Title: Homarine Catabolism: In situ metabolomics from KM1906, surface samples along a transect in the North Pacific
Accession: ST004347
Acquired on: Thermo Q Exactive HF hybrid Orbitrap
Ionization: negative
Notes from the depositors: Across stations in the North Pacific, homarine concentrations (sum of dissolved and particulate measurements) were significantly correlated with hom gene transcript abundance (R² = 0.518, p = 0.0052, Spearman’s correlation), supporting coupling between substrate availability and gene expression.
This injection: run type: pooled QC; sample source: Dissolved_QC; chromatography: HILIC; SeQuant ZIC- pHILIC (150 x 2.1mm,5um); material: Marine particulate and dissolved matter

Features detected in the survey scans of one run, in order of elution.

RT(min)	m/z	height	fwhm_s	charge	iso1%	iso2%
7.81	128.034	1.4e5	22	-	-	-
7.82	103.039	8.5e4	22	-	-	-
7.82	228.051	4.7e4	9	-	-	-
7.84	211.913	1.7e5	9	-	-	-
7.84	152.986	6.0e4	17	-	-	-
7.86	117.018	4.8e4	7	-	-	-
7.86	165.041	4.8e4	15	-	-	-
7.86	281.249	4.7e4	8	-	-	-
7.87	117.928	8.1e4	65	-	-	-
7.89	165.019	6.2e4	9	-	-	-
7.89	358.881	5.8e4	11	-	-	-
7.90	186.078	6.6e4	5	-	-	-
7.90	146.965	5.8e4	12	-	-	-
7.90	87.008	5.6e4	13	-	-	-
7.90	175.062	5.6e4	4	-	-	-
7.90	93.017	4.7e4	41	-	-	-
7.92	170.996	9.6e4	24	-	-	-
7.94	212.132	1.1e5	20	-	-	-
7.94	144.066	8.5e4	22	-	-	-
7.94	204.913	6.1e4	9	-	-	-
7.94	157.086	4.1e4	8	-	-	-
7.95	103.998	2.2e5	72	-	-	-
7.95	354.867	9.3e4	49	-	-	-
7.95	168.050	7.6e4	134	-	-	-
7.97	294.889	7.3e4	12	-	-	-
7.97	135.035	5.2e4	45	-	-	-
7.98	112.998	6.3e4	15	-	-	-
8.00	370.870	9.9e4	21	-	-	-
8.00	114.935	5.3e4	10	-	-	-
8.01	206.047	1.0e5	18	-	-	-
8.01	137.986	5.9e4	37	-	-	-
8.01	119.034	4.6e4	6	-	-	-
8.03	473.284	5.6e4	4	-	-	-
8.04	94.029	1.8e5	20	-	-	-
8.04	123.056	1.6e5	12	-	-	-
8.04	121.051	1.4e5	14	-	-	-
8.04	107.024	8.4e4	11	-	-	-
8.04	125.035	6.0e4	18	-	-	-
8.04	96.008	5.3e4	23	-	-	-
8.06	98.024	9.1e4	41	-	-	-
8.06	206.101	7.8e4	19	-	-	-
8.06	61.036	6.9e4	39	-	-	-
8.06	121.040	6.5e4	7	-	-	-
8.06	366.036	4.5e4	13	-	-	-
8.08	188.093	7.5e4	105	-	-	-
8.08	206.163	7.3e4	10	-	-	-
8.09	95.975	2.1e5	43	-	-	-
8.09	249.970	6.8e4	18	-	-	-
8.09	63.961	5.1e4	14	-	-	-
8.11	92.024	2.6e5	10	-	-	-
8.11	111.055	1.5e5	8	-	-	-
8.11	186.078	1.2e5	9	-	-	-
8.11	138.067	1.2e5	8	-	-	-
8.11	95.024	1.1e5	10	-	-	-
8.11	124.051	9.8e4	8	-	-	-
8.11	147.067	9.4e4	9	-	-	-
8.11	258.922	9.3e4	155	-	-	-
8.11	146.965	6.2e4	19	-	-	-
8.11	72.992	4.9e4	8	-	-	-
8.13	136.051	2.4e5	10	-	-	-
8.13	68.013	2.4e5	9	-	-	-
8.13	82.040	2.1e5	7	-	-	-
8.13	133.051	2.1e5	4	-	-	-
8.13	105.045	2.0e5	10	-	-	-
8.13	171.067	2.0e5	5	-	-	-
8.13	163.062	1.9e5	4	-	-	-
8.13	148.051	1.9e5	6	-	-	-
8.13	82.029	1.9e5	9	-	-	-
8.13	66.009	1.8e5	8	-	-	-
8.13	233.924	1.7e5	46	-	-	-
8.13	122.035	1.6e5	10	-	-	-
8.13	134.035	1.6e5	7	-	-	-
8.13	131.036	1.6e5	6	-	-	-
8.13	175.062	1.4e5	8	-	-	-
8.13	150.067	1.4e5	16	-	-	-
8.13	81.045	1.4e5	10	-	-	-
8.13	65.997	1.3e5	4	-	-	-
8.13	110.035	1.3e5	5	-	-	-
8.13	157.051	1.2e5	10	-	-	-
8.13	159.067	1.1e5	8	-	-	-
8.13	96.056	8.3e4	9	-	-	-
8.13	99.019	8.2e4	23	-	-	-
8.13	189.078	8.0e4	10	-	-	-
8.13	97.040	7.7e4	7	-	-	-
8.13	108.019	7.7e4	7	-	-	-
8.13	177.078	7.3e4	9	-	-	-
8.13	146.072	6.0e4	10	-	-	-
8.13	162.067	5.4e4	4	-	-	-
8.13	100.039	5.4e4	16	-	-	-
8.13	84.019	5.0e4	9	-	-	-
8.13	190.073	5.0e4	7	-	-	-
8.13	200.945	4.7e4	9	-	-	-
8.14	211.913	2.2e5	8	-	-	-
8.14	204.913	4.5e4	9	-	-	-
8.16	212.240	8.8e4	28	-	-	-
8.16	61.970	6.4e4	7	-	-	-
8.16	473.283	4.9e4	16	-	-	-
8.16	184.938	4.4e4	8	-	-	-
8.19	135.035	6.9e4	23	-	-	-
8.19	61.011	4.1e4	11	-	-	-
